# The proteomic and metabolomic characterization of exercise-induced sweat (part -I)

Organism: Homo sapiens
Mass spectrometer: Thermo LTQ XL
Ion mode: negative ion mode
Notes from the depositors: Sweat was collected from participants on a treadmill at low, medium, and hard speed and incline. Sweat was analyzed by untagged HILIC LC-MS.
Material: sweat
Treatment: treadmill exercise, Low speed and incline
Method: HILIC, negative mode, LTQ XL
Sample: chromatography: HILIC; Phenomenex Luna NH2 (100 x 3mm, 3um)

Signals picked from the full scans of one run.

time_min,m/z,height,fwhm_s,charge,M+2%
12.99,135.030,2.8e4,1,-,-
13.02,128.960,2.4e4,2,-,-
13.04,140.987,3.4e4,14,-,-
13.04,135.030,3.2e4,5,-,-
13.05,186.807,2.7e4,3,-,-
13.12,121.030,4.6e4,12,-,-
13.20,186.800,2.5e4,1,-,-
13.20,144.993,2.0e4,2,-,-
13.21,166.016,2.3e4,1,-,-
13.23,128.960,1.7e4,2,-,-
13.27,135.031,3.2e4,7,-,-
13.27,140.987,3.1e4,9,-,-
13.29,249.037,2.5e4,3,-,-
13.32,186.812,3.0e4,3,-,-
13.40,128.960,2.3e4,2,-,-
13.40,186.810,3.2e4,1,-,-
13.41,140.987,3.5e4,3,-,-
13.42,186.805,2.5e4,1,-,-
13.46,121.030,2.7e4,3,-,-
13.47,135.031,3.0e4,6,-,-
13.47,128.960,2.7e4,4,-,-
13.47,140.987,2.3e4,2,-,-
13.50,144.993,2.1e4,1,-,-
13.52,257.069,2.6e4,2,-,-
13.54,121.030,4.0e4,2,-,-
13.55,140.986,2.9e4,3,-,-
13.61,166.015,2.2e4,2,-,-
13.62,135.031,3.0e4,5,-,-
13.62,257.069,3.0e4,4,-,-
13.65,140.987,3.1e4,4,-,-
13.66,128.960,2.8e4,7,-,-
13.67,257.070,3.5e4,4,-,-
13.72,166.014,2.6e4,2,-,-
13.73,135.030,3.1e4,4,-,-
13.82,186.799,2.7e4,2,-,-
13.83,135.030,2.8e4,1,-,-
13.84,166.015,2.4e4,3,-,-
13.86,186.810,3.3e4,3,-,-
13.87,135.030,2.6e4,2,-,-
13.89,140.986,2.3e4,1,-,-
13.89,121.030,2.2e4,2,-,-
13.92,257.070,3.8e4,22,-,-
14.00,166.015,2.7e4,2,-,-
14.01,100.961,7.5e4,5,-,-
14.02,186.800,2.6e4,2,-,-
14.04,115.041,2.4e4,1,-,-
14.08,166.016,2.8e4,1,-,-
14.14,186.794,2.6e4,1,-,-
14.16,128.960,2.7e4,2,-,-
14.20,135.030,3.2e4,4,-,-
14.22,121.030,3.3e4,6,-,-
14.23,115.041,2.5e4,3,-,-
14.28,135.030,4.4e4,7,-,-
14.29,186.804,3.2e4,2,-,-
14.30,121.030,3.1e4,4,-,-
14.32,186.814,2.9e4,1,-,-
14.32,115.041,2.3e4,2,-,-
14.39,128.961,3.2e4,1,-,-
14.39,166.015,2.5e4,3,-,-
14.39,249.038,2.2e4,1,-,-
14.41,121.030,3.9e4,7,-,-
14.44,166.015,3.0e4,2,-,-
14.44,186.815,3.0e4,2,-,-
14.46,137.010,1.9e4,1,-,-
14.50,121.030,3.4e4,1,-,-
14.53,137.010,3.1e4,1,-,-
14.55,121.030,2.4e4,3,-,-
14.56,128.960,3.2e4,3,-,-
14.56,186.819,2.6e4,2,-,-
14.57,247.042,3.0e4,6,-,-
14.59,257.070,5.9e4,11,-,-
14.59,135.030,2.5e4,8,-,-
14.66,128.960,3.0e4,1,-,-
14.67,186.803,2.8e4,4,-,-
14.72,135.030,2.3e4,2,-,-
14.74,166.014,3.1e4,1,-,-
14.74,128.960,2.7e4,4,-,-
14.75,186.801,2.9e4,3,-,-
14.75,137.009,2.9e4,2,-,-
14.75,135.031,2.5e4,1,-,-
14.76,115.041,2.2e4,2,-,-
14.77,135.030,2.8e4,3,-,-
14.78,121.030,3.1e4,4,-,-
14.79,166.017,1.9e4,1,-,-
14.80,128.960,2.9e4,3,-,-
14.81,129.056,5.5e4,18,-,-
14.87,121.030,3.2e4,2,-,-
14.87,166.015,2.4e4,6,-,-
14.88,186.803,3.0e4,3,-,-
14.94,186.801,3.8e4,3,-,-
14.96,193.054,2.3e4,1,-,-
14.96,115.041,2.1e4,2,-,-
14.97,257.070,4.4e4,7,-,-
14.97,135.030,2.9e4,2,-,-
14.97,128.960,2.9e4,1,-,-
15.03,121.030,3.2e4,9,-,-
15.03,135.031,2.7e4,3,-,-
15.06,128.960,3.4e4,3,-,-
15.06,166.015,2.5e4,4,-,-
15.11,135.030,3.0e4,5,-,-
15.14,128.960,3.1e4,6,-,-
15.16,247.043,3.6e4,5,-,-
15.21,128.960,3.3e4,3,-,-
15.22,121.030,3.0e4,3,-,-
15.24,166.015,2.4e4,1,-,-
15.25,193.054,3.4e4,4,-,-
15.28,128.960,3.0e4,3,-,-
15.29,121.030,2.8e4,5,-,-
15.31,166.015,3.2e4,3,-,-
15.36,135.031,3.3e4,3,-,-
15.37,186.793,2.6e4,1,-,-
15.37,257.070,6.8e4,6,-,-
15.37,128.960,3.3e4,3,-,-
15.37,186.813,3.1e4,2,-,-
15.43,247.041,2.4e4,2,-,-
15.45,166.015,2.9e4,7,-,-
15.46,193.054,3.3e4,10,-,-
15.48,128.960,4.6e4,15,-,-
15.51,166.015,2.4e4,1,-,-
15.52,186.807,3.8e4,2,-,-
15.52,121.030,2.6e4,3,-,-
15.58,186.816,2.9e4,1,-,-
15.58,115.041,2.2e4,3,-,-
15.60,166.015,3.3e4,5,-,-
15.61,186.803,3.3e4,3,-,-
15.67,166.015,3.3e4,2,-,-
15.68,115.040,3.7e4,1,-,-
15.72,186.812,3.0e4,2,-,-
15.74,128.960,3.6e4,7,-,-
15.76,121.030,2.9e4,4,-,-
15.79,193.055,3.5e4,6,-,-
15.84,121.030,3.6e4,3,-,-
15.90,186.807,2.9e4,2,-,-
15.91,257.070,5.3e4,11,-,-
15.93,193.054,3.4e4,2,-,-
15.98,128.960,3.5e4,15,-,-
16.02,121.030,3.0e4,4,-,-
16.07,186.813,3.3e4,2,-,-
16.11,166.015,3.0e4,3,-,-
16.12,186.810,3.3e4,3,-,-
16.18,166.015,2.8e4,1,-,-
16.21,193.054,2.7e4,1,-,-
16.21,166.014,2.6e4,1,-,-
16.25,128.960,4.0e4,20,-,-
16.25,144.993,2.8e4,4,-,-
16.26,166.015,3.8e4,1,-,-
16.30,257.073,4.1e4,1,-,-
16.31,166.015,3.1e4,3,-,-
16.32,135.030,2.7e4,3,-,-
16.34,186.799,2.8e4,2,-,-
16.36,193.053,2.8e4,3,-,-
16.37,121.030,2.6e4,1,-,-
16.44,186.797,3.0e4,4,-,-
16.46,121.029,2.1e4,2,-,-
16.51,186.814,2.9e4,2,-,-
16.53,193.054,2.4e4,4,-,-
16.53,128.961,2.9e4,1,-,-
16.55,186.804,3.6e4,3,-,-
16.55,166.015,3.0e4,2,-,-
16.56,186.795,3.2e4,2,-,-
16.60,121.030,3.6e4,5,-,-
16.61,166.015,3.1e4,2,-,-
16.66,166.015,2.3e4,2,-,-
16.72,166.016,2.4e4,2,-,-
16.76,166.015,2.9e4,2,-,-
16.76,186.814,2.7e4,3,-,-
16.77,121.030,3.1e4,3,-,-
16.77,186.791,3.0e4,1,-,-
16.83,128.960,4.0e4,19,-,-
16.87,186.815,3.2e4,1,-,-
16.90,257.070,5.5e4,27,-,-
16.90,186.817,3.1e4,1,-,-
16.94,186.819,3.4e4,2,-,-
16.94,166.015,3.9e4,6,-,-
16.99,186.802,2.8e4,1,-,-
17.05,166.016,2.6e4,1,-,-
17.07,128.960,3.5e4,9,-,-
17.09,137.010,2.2e4,2,-,-
17.12,166.015,2.7e4,3,-,-
17.13,257.071,4.7e4,6,-,-
17.25,166.015,3.1e4,4,-,-
17.25,186.800,2.8e4,2,-,-
17.29,186.819,3.5e4,1,-,-
17.32,121.030,2.8e4,2,-,-
17.36,257.070,7.2e4,3,-,-
17.51,186.803,3.0e4,2,-,-
17.54,128.960,4.3e4,31,-,-
17.54,166.015,2.8e4,2,-,-
17.61,186.806,3.3e4,2,-,-
17.64,193.054,2.5e4,2,-,-
17.68,128.960,3.7e4,2,-,-
17.68,186.808,3.0e4,2,-,-
17.72,137.010,2.8e4,3,-,-
17.84,121.030,2.3e4,2,-,-
17.87,129.056,4.6e4,35,-,-
17.89,121.030,2.7e4,3,-,-
17.90,100.961,3.6e4,8,-,-
17.94,137.010,2.4e4,2,-,-
17.99,166.015,1.9e4,1,-,-
18.03,186.800,3.1e4,1,-,-
